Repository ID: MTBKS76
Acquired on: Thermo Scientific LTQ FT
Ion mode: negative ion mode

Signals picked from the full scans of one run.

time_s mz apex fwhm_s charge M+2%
136 1145.691 4.7e4 256 1 27
136 659.396 4.4e4 257 - -
136 875.328 4.1e4 257 - -
136 220.959 2.2e4 192 - -
139 348.103 3.5e4 256 - -
280 454.928 2.5e4 10 1 44
280 340.947 2.0e4 10 - -
283 568.909 2.0e4 10 1 57
284 446.924 4.2e4 24 1 93
286 588.904 7.1e4 14 1 30
286 676.884 3.6e4 17 1 47
286 560.905 3.0e4 21 1 102
286 675.888 2.7e4 14 - -
286 576.065 2.2e4 24 - -
287 386.940 3.4e5 14 1 39
287 501.922 2.4e5 13 1 36
287 502.918 2.2e5 13 1 18
287 614.902 2.1e5 13 - -
287 472.926 4.9e4 14 1 51
287 672.893 3.8e4 11 2 -
287 959.846 3.5e4 9 1 44
287 958.847 3.4e4 10 - -
287 559.912 3.3e4 10 2 -
287 702.886 2.7e4 11 - -
287 957.848 2.3e4 10 - -
287 703.886 2.3e4 11 1 48
287 700.888 2.1e4 10 - -
287 729.384 2.0e4 10 - -
288 272.959 5.1e5 14 1 29
288 500.921 3.9e5 13 - -
288 615.903 1.7e5 13 - -
288 730.882 1.6e5 11 1 34
288 729.884 1.3e5 11 - -
288 728.883 1.1e5 13 - -
288 844.865 6.8e4 10 - -
288 587.908 6.7e4 14 - -
288 845.865 6.0e4 10 1 31
288 843.866 5.2e4 11 - -
288 558.912 4.0e4 13 2 -
288 730.383 3.7e4 10 - -
